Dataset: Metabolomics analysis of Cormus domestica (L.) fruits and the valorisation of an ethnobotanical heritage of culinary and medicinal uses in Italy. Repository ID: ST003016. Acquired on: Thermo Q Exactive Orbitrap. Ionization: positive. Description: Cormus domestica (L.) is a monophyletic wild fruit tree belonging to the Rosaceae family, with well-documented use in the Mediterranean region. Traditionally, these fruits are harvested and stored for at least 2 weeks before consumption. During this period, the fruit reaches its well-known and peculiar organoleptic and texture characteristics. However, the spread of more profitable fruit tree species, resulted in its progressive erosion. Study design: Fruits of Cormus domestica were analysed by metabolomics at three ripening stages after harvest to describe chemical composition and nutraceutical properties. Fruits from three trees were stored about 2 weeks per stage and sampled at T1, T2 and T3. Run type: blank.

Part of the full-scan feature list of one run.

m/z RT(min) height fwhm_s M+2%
302.2451 12.43 6.2e5 22 -
255.2315 12.43 4.4e5 35 -
284.2945 12.43 4.2e5 9 -
141.0908 12.43 3.2e5 5 -
134.9803 12.43 3.0e5 2 -
305.2640 12.43 1.4e6 7 -
379.2813 12.43 5.3e5 36 -
274.9056 12.43 4.7e5 20 -
585.3547 12.43 3.5e5 4 -
228.2317 12.43 3.4e5 3 -
367.2448 12.43 3.3e5 6 -
281.1356 12.43 3.1e5 6 -
227.0885 12.43 3.0e5 3 -
230.9658 12.43 3.0e5 9 -
195.0986 12.44 7.1e5 121 -
172.1330 12.44 3.3e5 2 -
272.9440 12.44 1.3e6 116 -
84.0806 12.44 5.9e5 35 -
172.0940 12.44 3.5e5 6 -
100.9582 12.44 3.1e5 6 -
332.0032 12.45 5.5e5 86 -
211.0937 12.46 1.1e6 124 -
839.7086 12.46 9.7e5 19 -
171.0737 12.46 5.0e5 93 -
104.1068 12.46 3.7e5 5 -
206.9872 12.46 2.8e5 4 -
178.9829 12.47 3.0e5 2 -
129.9593 12.48 4.7e5 32 -
369.2971 12.48 4.1e5 6 -
413.3013 12.48 3.7e5 3 -
87.0830 12.48 3.4e5 3 -
161.9856 12.49 3.6e5 12 -
207.0014 12.49 3.4e5 4 -
123.0915 12.49 3.3e5 3 -
340.9314 12.49 6.0e5 103 -
302.8595 12.49 3.3e5 8 -
554.4616 12.50 5.5e5 3 -
120.0558 12.50 3.5e5 4 -
376.8552 12.50 3.2e5 5 -
169.9802 12.50 3.0e5 2 -
116.9817 12.50 7.3e5 7 -
840.7115 12.50 6.7e5 23 -
408.9185 12.50 5.4e5 102 -
228.9554 12.50 4.6e5 57 -
241.1044 12.50 3.6e5 9 -
125.0958 12.50 3.0e5 4 -
138.0548 12.50 2.9e5 3 -
909.7796 12.51 5.0e5 15 -
217.0468 12.51 4.5e5 38 -
351.2500 12.51 3.7e5 12 -
223.0486 12.51 3.5e5 3 -
135.9996 12.51 3.6e5 8 -
548.4018 12.51 3.4e5 3 -
575.4120 12.51 3.3e5 5 -
476.9058 12.51 2.7e5 3 -
149.0181 12.52 9.0e5 7 -
187.0575 12.52 4.2e5 15 -
314.9308 12.52 4.0e5 9 -
255.1489 12.52 4.3e5 20 -
337.2707 12.52 3.5e5 3 -
242.2838 12.53 2.0e6 125 -
327.1774 12.53 9.2e5 118 -
622.8413 12.53 4.6e5 2 -
74.0972 12.53 3.8e5 8 -
215.1250 12.54 8.1e5 122 -
172.0941 12.54 3.3e5 3 -
419.3146 12.55 3.9e5 8 -
262.9922 12.55 3.0e5 3 -
142.1589 12.55 2.9e5 3 -
295.1514 12.56 3.6e5 8 -
334.9144 12.56 3.4e5 5 -
297.2400 12.56 4.4e5 13 -
442.8453 12.56 4.3e5 14 -
321.2397 12.56 2.9e5 3 -
144.1380 12.57 4.1e5 6 -
832.8203 12.57 4.5e5 15 -
118.0860 12.57 4.0e5 30 -
228.2320 12.57 3.9e5 1 -
149.0063 12.58 1.3e6 21 -
158.0962 12.58 4.0e5 27 -
123.0915 12.58 3.5e5 6 -
363.9292 12.58 3.3e5 2 -
237.1093 12.58 1.2e6 128 -
201.0729 12.58 4.9e5 59 -
331.2163 12.58 4.3e5 23 -
167.0673 12.58 3.7e5 3 -
379.2450 12.58 3.3e5 3 -
107.9667 12.59 3.0e5 3 -
230.9659 12.59 2.9e5 2 -
83.0102 12.59 4.9e5 27 -
252.9604 12.59 4.0e5 7 -
211.1436 12.59 3.5e5 4 -
136.0731 12.60 6.9e5 119 -
278.8928 12.60 5.8e5 88 -
227.9693 12.60 4.5e5 12 -
142.0836 12.60 3.8e5 11 -
180.1355 12.60 1.1e6 120 -
160.0453 12.60 6.5e5 46 -
82.9447 12.60 5.4e5 115 -
259.0937 12.60 5.0e5 59 -
